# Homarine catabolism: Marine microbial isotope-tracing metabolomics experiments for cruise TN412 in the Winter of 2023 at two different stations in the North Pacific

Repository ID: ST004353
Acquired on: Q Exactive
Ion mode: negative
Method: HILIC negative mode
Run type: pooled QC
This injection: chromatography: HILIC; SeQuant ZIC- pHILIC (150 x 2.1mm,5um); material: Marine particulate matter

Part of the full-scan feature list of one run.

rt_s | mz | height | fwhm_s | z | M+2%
204 | 61.007 | 4.1e4 | 5 | - | -
205 | 95.975 | 4.4e4 | 31 | - | -
205 | 228.069 | 4.2e4 | 5 | - | -
206 | 61.002 | 7.4e4 | 5 | - | -
207 | 212.017 | 5.3e4 | 118 | - | -
207 | 250.036 | 3.9e4 | 22 | - | -
207 | 126.952 | 3.9e4 | 10 | - | -
208 | 265.130 | 5.6e4 | 14 | - | -
209 | 61.036 | 6.4e4 | 16 | - | -
209 | 101.980 | 4.8e4 | 7 | - | -
209 | 157.086 | 3.8e4 | 13 | - | -
210 | 284.268 | 1.0e5 | 104 | - | -
213 | 66.008 | 2.6e5 | 4 | - | -
213 | 196.910 | 1.8e5 | 13 | - | -
213 | 95.024 | 1.7e5 | 18 | - | -
213 | 186.078 | 1.4e5 | 6 | - | -
213 | 134.071 | 1.4e5 | 6 | - | -
213 | 126.904 | 8.1e4 | 12 | - | -
213 | 161.082 | 6.5e4 | 6 | - | -
213 | 183.067 | 5.8e4 | 9 | - | -
213 | 216.089 | 5.7e4 | 13 | - | -
213 | 165.077 | 5.5e4 | 20 | - | -
213 | 135.055 | 5.4e4 | 14 | - | -
213 | 164.082 | 5.3e4 | 8 | - | -
213 | 160.062 | 4.6e4 | 15 | - | -
213 | 185.082 | 4.3e4 | 16 | - | -
213 | 61.043 | 3.8e4 | 8 | - | -
214 | 116.933 | 4.2e4 | 17 | - | -
214 | 211.277 | 3.9e4 | 20 | - | -
214 | 250.036 | 3.7e4 | 4 | - | -
215 | 61.027 | 6.6e4 | 17 | - | -
216 | 116.927 | 3.5e5 | 133 | - | -
216 | 61.003 | 8.9e4 | 17 | - | -
216 | 133.991 | 8.9e4 | 17 | - | -
218 | 141.000 | 1.0e5 | 73 | - | -
218 | 80.916 | 5.1e4 | 8 | - | -
218 | 146.035 | 4.7e4 | 15 | - | -
218 | 161.046 | 4.1e4 | 16 | - | -
218 | 96.008 | 3.8e4 | 17 | - | -
219 | 171.138 | 4.5e4 | 45 | - | -
